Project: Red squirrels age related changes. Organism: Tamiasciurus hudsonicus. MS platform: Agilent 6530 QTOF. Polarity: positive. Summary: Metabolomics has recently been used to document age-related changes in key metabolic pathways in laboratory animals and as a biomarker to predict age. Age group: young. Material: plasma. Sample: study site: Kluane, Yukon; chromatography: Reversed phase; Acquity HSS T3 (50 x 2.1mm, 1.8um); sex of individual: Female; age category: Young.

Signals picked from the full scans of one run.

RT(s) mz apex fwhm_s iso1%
1346 561.806 2.3e3 3 -
1346 839.966 2.3e3 2 -
1346 561.392 1.2e4 4 -
1346 288.141 4.9e3 4 -
1346 617.281 4.5e3 4 -
1346 556.443 4.2e3 3 -
1346 504.339 3.1e3 5 -
1346 282.653 3.1e3 4 -
1346 272.666 3.0e3 4 -
1347 605.422 8.6e3 3 -
1347 649.444 7.2e3 2 -
1347 259.633 5.1e3 3 -
1347 608.384 4.2e3 6 -
1347 520.806 4.1e3 3 -
1347 600.469 3.2e3 4 -
1347 616.256 2.3e3 4 -
1347 660.392 6.4e3 9 38
1347 604.305 2.7e3 4 -
1347 688.514 2.1e3 3 -
1348 712.415 4.2e3 4 -
1348 698.405 3.8e3 3 -
1348 429.231 3.8e3 2 -
1348 630.367 3.0e3 7 -
1348 714.421 2.9e3 9 -
1348 686.400 2.6e3 8 58
1348 690.414 8.0e3 5 39
1348 628.357 6.0e3 3 38
1348 277.214 5.1e3 3 -
1348 548.366 3.7e3 3 -
1348 829.534 3.1e3 6 -
1348 255.233 2.8e3 2 -
1348 424.273 2.6e3 3 -
1348 824.490 2.5e3 12 -
1349 585.379 7.2e3 5 46
1349 329.674 7.1e3 5 39
1349 281.245 3.0e3 5 -
1349 413.269 2.3e3 3 -
1349 766.441 5.2e3 5 51
1349 822.486 2.9e3 8 -
1349 520.338 2.8e3 13 -
1349 339.254 2.2e3 4 -
1349 401.201 2.1e3 4 -
1350 326.164 1.0e4 3 -
1350 349.239 9.4e3 2 -
1350 848.518 8.3e3 7 58
1350 652.418 7.5e3 3 42
1350 469.318 6.4e3 5 -
1350 601.374 6.2e3 6 -
1350 826.510 5.3e3 14 54
1350 363.257 5.3e3 4 -
1350 776.467 4.6e3 6 -
1350 313.174 4.3e3 3 -
1350 324.163 4.2e3 3 -
1350 798.457 3.9e3 13 -
1350 154.599 3.7e3 3 -
1350 437.285 2.1e3 4 -
1350 658.378 1.2e4 4 37
1350 680.433 6.3e3 3 -
1350 696.425 6.2e3 4 40
1350 365.191 5.8e3 3 -
1350 572.369 4.7e3 4 43
1350 806.484 4.5e3 5 -
1350 328.160 4.4e3 4 -
1350 285.243 4.2e3 3 -
1350 664.412 3.9e3 11 -
1350 654.383 3.8e3 4 -
1350 703.437 3.6e3 13 -
1350 373.700 3.5e3 3 -
1350 883.530 2.7e3 12 -
1350 268.164 2.4e3 2 -
1350 382.273 2.3e3 5 -
1350 600.348 2.1e3 5 -
1351 374.304 6.7e3 4 -
1351 716.419 6.6e3 6 -
1351 679.323 5.7e3 3 -
1351 529.320 4.0e3 2 -
1351 700.404 3.0e3 7 -
1351 733.442 2.9e3 10 -
1351 656.387 2.8e3 5 -
1351 297.247 2.7e3 3 -
1351 616.361 2.2e3 4 -
1351 672.403 2.1e3 3 -
1351 355.283 1.1e4 3 -
1351 624.391 7.7e3 5 43
1351 429.271 6.3e3 3 -
1351 780.458 4.7e3 13 49
1351 425.287 4.7e3 3 -
1351 315.251 4.5e3 3 -
1351 197.119 4.0e3 3 -
1351 707.456 3.6e3 6 -
1351 283.641 3.6e3 2 -
1351 143.030 3.0e3 23 -
1351 263.237 2.8e3 2 -
1352 581.352 1.1e4 7 -
1352 679.316 5.5e3 6 -
1352 182.978 4.2e3 12 -
1352 693.336 3.6e3 4 -
1352 724.431 3.5e3 9 -
1352 468.303 2.4e3 5 -
1352 807.494 2.3e3 5 -
